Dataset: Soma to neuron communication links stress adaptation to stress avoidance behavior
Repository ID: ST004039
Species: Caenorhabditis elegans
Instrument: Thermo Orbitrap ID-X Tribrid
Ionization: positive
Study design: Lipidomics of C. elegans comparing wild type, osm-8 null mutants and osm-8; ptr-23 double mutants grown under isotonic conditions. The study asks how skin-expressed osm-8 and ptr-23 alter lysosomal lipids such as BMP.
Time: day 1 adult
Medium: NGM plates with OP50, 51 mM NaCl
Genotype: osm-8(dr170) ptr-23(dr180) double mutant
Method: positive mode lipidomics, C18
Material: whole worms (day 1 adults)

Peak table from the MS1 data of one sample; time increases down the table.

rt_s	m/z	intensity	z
1079	300.181	1.9e5	-
1081	860.718	1.9e6	1
1081	346.222	5.1e5	1
1081	882.699	3.8e5	-
1081	334.222	3.3e5	-
1081	306.191	3.1e5	-
1081	352.233	3.0e5	-
1081	332.207	2.6e5	-
1081	330.191	1.7e5	-
1081	368.228	1.7e5	-
1081	294.191	1.7e5	-
1082	773.651	1.8e5	-
1084	786.640	1.7e5	-
1085	734.629	1.1e6	-
1085	878.740	3.1e5	-
1087	674.606	1.9e6	-
1087	697.682	7.0e5	1
1087	711.553	3.1e5	-
1087	792.605	2.6e5	1
1087	806.621	1.8e5	1
1088	756.613	9.0e5	1
1088	568.566	3.9e5	1
1090	727.566	1.9e6	1
1090	640.587	1.8e6	1
1090	785.619	1.4e6	1
1090	770.608	9.3e5	1
1090	814.670	5.4e5	1
1090	645.543	3.5e5	1
1090	668.619	2.7e5	-
1091	842.708	1.5e6	1
1091	775.642	1.1e6	1
1091	840.765	1.1e6	1
1091	796.702	6.4e5	1
1091	632.595	3.2e5	1
1091	697.718	2.9e5	-
1091	824.613	2.7e5	-
1093	696.614	1.1e6	1
1093	694.598	9.9e5	1
1093	628.588	6.8e5	1
1093	404.264	4.5e5	1
1093	738.661	3.2e5	-
1093	302.196	3.1e5	-
1093	673.538	3.0e5	-
1093	614.572	1.9e5	-
1094	448.290	5.6e5	-
1094	434.275	3.5e5	1
1094	418.280	3.3e5	-
1094	360.238	3.0e5	-
1094	640.623	2.4e5	-
1094	488.322	2.3e5	-
1094	388.233	2.2e5	-
1094	476.285	2.1e5	-
1094	721.507	2.0e5	-
1094	422.275	2.0e5	-
1094	430.280	2.0e5	-
1094	480.280	1.8e5	-
1094	472.327	1.6e5	-
1096	648.426	4.4e5	-
1096	450.306	3.4e5	1
1096	436.254	3.0e5	-
1096	460.290	2.7e5	-
1096	376.269	2.3e5	-
1096	466.301	2.3e5	-
1096	494.296	1.9e5	-
1096	492.317	1.9e5	-
1096	474.306	1.8e5	-
1096	482.296	1.7e5	-
1097	859.726	1.8e6	1
1097	1304.241	1.8e6	1
1097	753.744	1.5e6	1
1097	710.677	1.3e6	1
1097	709.718	9.8e5	-
1097	604.603	8.2e5	1
1097	714.624	6.2e5	1
1097	1326.223	5.6e5	-
1097	644.595	3.6e5	-
1097	817.715	3.5e5	1
1097	874.734	3.3e5	-
1097	464.285	3.1e5	-
1097	378.249	2.2e5	-
1097	462.270	2.0e5	-
1097	366.249	1.9e5	-
1099	742.692	1.4e6	1
1099	812.770	7.8e5	1
1099	783.718	7.3e5	1
1099	655.643	5.8e5	-
1099	747.647	5.0e5	-
1099	732.613	4.9e5	1
1099	478.301	2.5e5	-
1099	679.587	2.1e5	-
1099	826.786	2.1e5	-
1100	809.484	1.1e6	1
1100	740.676	1.0e6	1
1100	768.707	9.2e5	1
1100	781.703	3.3e5	-
1100	810.754	3.1e5	-
1100	697.598	2.8e5	-
1100	742.657	2.7e5	1
1100	760.645	2.0e5	-
1102	748.645	1.1e6	1
